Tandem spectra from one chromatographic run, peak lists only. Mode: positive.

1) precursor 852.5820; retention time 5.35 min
706.3848 51
692.3973 54
598.6456 50
422.1347 61
407.2901 52
380.2935 188
379.2944 999
365.3207 81
362.2856 163
361.2866 448
361.2421 66
359.2252 51
344.2645 54
341.1395 52
323.2281 50
314.9187 49
313.1394 46
309.1107 48
297.1604 55
270.1364 54
247.2038 61
229.1527 46
213.1215 49
209.0784 50
181.0513 48
177.0554 48
159.0899 47
147.0439 106

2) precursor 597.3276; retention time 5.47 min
403.2452 40
353.1680 45
352.1693 82
351.1651 51
345.2483 38
343.2085 51
323.1709 152
289.1665 45
257.1029 60
256.0935 131
239.1038 65
239.0814 60
238.0856 418
232.1780 46
229.1499 39
228.0991 59
227.0659 56
210.0899 298
204.1810 43
198.0873 45
197.0809 999
173.0923 53
165.0871 58
161.1336 37
160.0397 38
133.1009 49
132.0828 42
116.0691 46

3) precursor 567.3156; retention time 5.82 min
340.1708 44
339.1721 127
311.1665 79
247.1039 33
238.1535 46
229.1600 38
228.0959 42
227.0902 149
226.0850 999
199.0978 42
199.0634 34
198.0919 885
196.1025 31
193.1528 40
191.1025 56
189.0956 34
175.1496 71
167.0753 37
152.0730 52
151.0730 119
147.1189 56
143.0690 37
120.0794 74
117.0706 41
116.0668 82
112.0792 36
111.1108 34
86.0975 69

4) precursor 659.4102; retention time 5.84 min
659.4160 999
657.3904 97
641.4150 58
481.3140 84
463.3471 64
337.2323 116
301.1073 55
275.2681 66
269.1527 61
228.1714 68
228.1429 75
218.1202 62
215.2003 65
208.0624 102
201.1605 72
198.1413 58
195.1011 80
188.0844 56
187.1039 77
177.1269 55
173.0207 54
151.0761 62
149.1328 84
147.1179 79
144.0656 61
125.0985 61
96.0934 68
93.0708 57

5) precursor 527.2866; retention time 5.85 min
398.2405 86
381.2385 59
370.2476 54
357.2382 98
342.2624 40
341.2392 40
335.2496 39
334.2408 248
333.2408 966
314.2329 38
310.2733 39
305.2398 154
263.2017 59
229.0500 43
199.0273 47
193.1207 54
190.0611 42
189.0529 102
165.0876 63
163.0700 39
161.0594 77
149.0548 49
147.0439 598
137.0566 74
124.0485 104
123.1159 39
123.0437 999
107.0876 44

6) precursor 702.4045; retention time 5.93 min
700.3698 53
643.9910 37
588.3363 38
475.2668 72
474.2614 118
447.2745 34
446.2647 65
428.2436 49
412.2237 47
402.2347 46
384.2122 48
379.2147 34
367.2148 35
337.2363 43
334.1855 312
333.1798 999
315.1685 52
309.1153 50
289.1754 35
287.1758 153
229.1534 39
227.1699 57
214.1446 95
196.1313 57
177.0929 43
127.1098 38
126.0238 47
109.1017 37

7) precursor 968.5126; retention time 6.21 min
968.5169 999
927.5328 33
925.4746 80
924.5236 36
853.4592 69
780.5990 44
620.0230 37
554.3694 33
539.3181 33
444.2210 37
416.2491 38
414.1963 32
374.2074 36
368.3109 41
311.2767 38
293.1944 39
231.0929 34
217.0288 37
161.0450 34
139.0736 34
137.0798 48
133.0639 52
84.0415 45

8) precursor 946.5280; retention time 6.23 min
946.5222 162
832.4717 272
831.4601 729
718.3874 344
717.4045 337
716.4035 708
684.4010 264
640.3723 205
603.3174 313
578.3053 416
577.3015 999
570.3381 253
569.3343 667
542.3426 165
541.3398 403
525.3105 403
497.3087 241
463.2439 303
462.2387 720
456.2552 188
429.2563 178
428.2522 385
412.2211 343
315.1721 394
287.1765 171
264.1423 191
263.1385 926
229.1536 480

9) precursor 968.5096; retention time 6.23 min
968.5159 999
965.4909 41
965.4235 45
925.4717 49
853.4631 61
595.2805 61
583.3039 39
555.2550 40
522.2810 42
518.3261 51
505.2886 44
497.3188 49
494.3209 50
313.2769 99
197.0834 42
189.1554 40
135.1201 42
133.0623 45
116.0692 54

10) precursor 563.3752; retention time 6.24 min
563.3779 999
543.3367 35
385.2788 41
366.2408 33
317.0627 34
293.2061 38
255.1667 44
245.2240 37
245.1610 36
239.1750 33
216.1820 56
189.1608 39
184.0708 36
177.0463 59
173.0537 37
171.0843 36
151.0758 45
145.1001 45
141.0179 118
136.1182 33
131.0851 33
130.0466 34
125.0955 32
121.1080 35
120.0908 34
114.0266 38
107.0435 41
84.0463 44

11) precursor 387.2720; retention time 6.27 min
387.2690 999
353.3253 40
290.2010 50
215.1776 41
187.1462 66
177.1703 40
165.0953 42
163.0757 120
161.0955 53
139.9568 47
133.0704 42
121.1065 42
95.0873 51
85.0331 43
77.0373 41

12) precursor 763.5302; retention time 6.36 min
761.4212 44
718.4672 32
577.2973 32
485.2029 35
445.3092 31
442.3022 29
427.2099 30
395.2637 43
394.2659 126
393.2616 999
392.2489 130
391.2499 341
391.1787 60
374.2340 29
364.2491 30
333.2149 67
308.0954 45
299.1349 31
263.1411 70
257.0818 31
207.1409 40
205.1009 35
191.1071 30
169.1365 41
145.0327 34
118.0877 32
116.0701 33
95.0294 36

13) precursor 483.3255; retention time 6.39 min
309.2978 124
308.2932 232
300.2612 25
258.1046 40
185.0727 44
184.0728 999
124.9977 31
104.1056 160
86.0953 22

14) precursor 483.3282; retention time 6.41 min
464.3124 23
390.2477 26
344.1460 30
338.2367 28
310.3016 28
309.3002 109
308.2943 296
307.2882 25
299.2551 31
263.1287 26
258.1241 23
217.1910 28
211.0937 24
201.1128 23
185.0764 81
184.0726 999
171.9591 22
170.0407 41
137.1270 24
135.0955 32
134.0947 24
129.1030 27
124.9995 81
104.1067 296
98.9816 31
97.0591 24
87.0961 26
86.0978 48

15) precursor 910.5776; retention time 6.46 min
662.3897 20
544.3439 39
543.3284 162
542.3253 999
535.2055 27
520.3373 39
485.2680 24
484.2468 72
483.2502 228
483.1960 23
438.3490 25
422.2706 25
321.1732 24
311.0850 22
293.2128 29
215.1462 23
184.0732 73
104.1073 226
86.0973 45

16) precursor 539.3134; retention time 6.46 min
537.3240 29
484.2513 70
483.2472 999
359.2534 27
353.2054 21
337.2708 38
243.0949 21
187.1480 21
146.9827 59
104.1069 564
86.0957 32

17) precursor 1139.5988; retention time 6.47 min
1135.6477 38
1110.4474 58
711.3985 32
643.2817 42
543.3333 96
542.3195 234
522.3502 78
521.3479 416
520.3405 999
518.3168 35
502.3275 38
400.9901 35
325.1190 32
184.0386 44
104.0971 48

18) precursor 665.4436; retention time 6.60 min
665.4425 999
663.4203 54
536.3952 59
534.2144 67
487.3605 68
435.1046 54
342.0758 69
337.2789 102
317.2439 54
309.1558 61
278.9972 54
277.1714 57
271.1706 61
254.1921 55
231.1527 52
219.0974 52
123.1182 52
89.0601 50
84.0820 52

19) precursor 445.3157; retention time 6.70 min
445.3131 553
385.2518 38
251.2063 45
233.1947 34
232.0800 42
231.1636 41
223.2087 45
191.1065 52
191.0573 33
189.1611 34
177.0069 33
166.0945 127
165.0907 999
161.0975 36
153.0641 41
151.0627 72
149.1275 49
148.1152 37
137.0936 136
119.0881 54
110.0713 42
109.0953 62
109.0758 35
107.0807 47
97.0642 34
93.0713 39
85.0275 244

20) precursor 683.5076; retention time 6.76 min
683.5093 999
681.4860 30
406.2772 13
393.2573 48
391.2364 11
360.2265 14
356.2377 17
347.2287 12
324.1531 11
284.2914 14
279.2323 31
275.2097 14
240.1246 12
239.1664 19
223.1727 14
215.1436 19
214.1449 14
212.1465 15
204.1026 12
196.1331 17
187.1482 13
169.0537 12
139.1071 16
131.0880 12
114.0902 12
97.1046 13

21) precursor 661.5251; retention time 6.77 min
485.3632 171
483.3853 32
466.3776 37
465.3688 60
393.2587 45
351.2120 35
329.2634 69
298.2474 69
297.2436 219
280.2356 177
279.2313 999
261.2201 155
243.2062 115
223.1667 60
187.1541 36
187.1390 34
181.1225 32
179.1412 32
161.1244 41
155.1065 36
147.1225 43
145.1027 33
139.1111 37
137.1315 99
121.1003 47
120.0818 41
109.1010 96
95.0812 62

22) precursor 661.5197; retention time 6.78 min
659.4164 44
486.3727 57
485.3606 135
483.3751 53
483.3140 52
465.3693 70
393.2586 95
329.2624 55
301.2160 49
297.2420 173
293.2521 45
281.2346 109
280.2350 302
279.2300 999
262.2281 59
261.2231 177
233.2247 72
199.1709 47
199.0186 46
167.1122 67
163.1498 53
151.1155 43
139.0352 43
137.1381 48
110.1042 50
109.1051 49
99.0821 47
95.0864 143

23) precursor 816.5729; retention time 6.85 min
615.1223 60
546.3401 96
545.3383 331
544.3366 999
522.3577 71
518.3233 57
486.2668 109
485.2649 358
465.3639 70
459.2455 64
197.0898 64
179.1764 53
179.1056 61
147.1259 54
105.1117 57
104.1043 449
86.0971 53

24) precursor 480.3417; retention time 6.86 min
480.3409 127
361.1888 28
253.2447 28
252.1539 28
240.0969 203
187.1465 26
185.0742 97
184.0726 999
183.0239 26
182.0205 48
181.0253 270
153.1276 31
152.0253 28
149.1315 31
136.1169 27
132.0909 26
124.9983 416
105.1093 50
104.1066 474
86.0989 149
84.0834 41

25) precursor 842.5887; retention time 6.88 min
838.3900 26
575.3885 28
550.3183 26
547.3389 24
546.3583 54
545.3393 329
545.1786 28
544.3350 999
543.2402 32
523.3007 28
486.2676 68
485.2615 274
485.1669 29
293.1925 46
263.9636 32
263.0670 24
105.1004 29
104.1073 306
86.0957 30

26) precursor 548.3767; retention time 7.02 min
531.3332 43
530.3553 73
461.2587 125
384.2209 48
376.1994 42
342.3024 61
341.3044 113
285.1119 41
282.1101 47
267.1743 50
224.9877 68
201.1613 42
199.0162 46
186.0670 55
185.0715 102
184.0727 999
184.0219 49
175.1451 42
154.1344 42
114.0937 50
109.0728 41
104.1062 162
97.0942 46

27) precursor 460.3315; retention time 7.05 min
460.3356 999
389.0175 108
232.1151 110
198.0583 115
191.1051 125
185.8861 99
162.9051 136
162.0762 110
161.1006 118
132.0616 110
131.0461 104
123.0397 110
106.0737 238

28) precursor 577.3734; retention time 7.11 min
466.3374 145
385.3435 80
367.3323 84
309.1900 63
279.0928 64
277.0737 288
273.2147 68
259.1380 57
259.0638 76
257.2265 94
243.0676 69
233.0780 241
215.1016 87
205.1243 112
203.0678 236
202.0548 100
193.0890 76
191.1060 226
189.1290 67
189.0902 90
178.0921 80
177.0888 703
163.0744 171
161.0578 263
151.0724 181
141.0217 146
137.0589 999
95.0879 81

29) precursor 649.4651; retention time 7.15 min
649.4677 999
615.3427 32
551.1696 29
471.3450 40
470.3349 43
421.3493 42
417.2097 29
353.2250 42
337.2361 148
335.2247 117
275.2721 32
261.1922 33
257.2025 44
201.1568 30
191.1177 37
191.0661 32
189.1537 29
184.0922 30
139.1095 30
137.0528 29
121.1018 36
111.0766 33

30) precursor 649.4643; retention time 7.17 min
649.4637 999
647.4349 109
556.2684 49
472.3360 40
471.3423 52
470.3203 112
452.2485 40
448.2455 44
374.2450 60
357.2358 43
355.2431 49
349.2267 48
346.1774 46
338.2348 43
337.2312 178
335.2175 228
308.2014 41
270.0348 40
263.1407 49
246.0992 44
232.1407 60
199.0222 46
184.0627 47
167.1037 44
165.0968 57
156.0988 58
121.1021 41

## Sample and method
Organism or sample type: Mus musculus
Acquired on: maXis
Preparation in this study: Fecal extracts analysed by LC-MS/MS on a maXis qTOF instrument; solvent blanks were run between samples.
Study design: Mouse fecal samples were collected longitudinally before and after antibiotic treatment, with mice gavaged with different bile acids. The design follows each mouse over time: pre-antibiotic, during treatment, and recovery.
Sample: time: 24 hours; method: maXis qTOF, LC-MS/MS; material: feces; treatment: antibiotics (ampicillin, vancomycin, neomycin, metronidazole) and bile acid gavage
Project: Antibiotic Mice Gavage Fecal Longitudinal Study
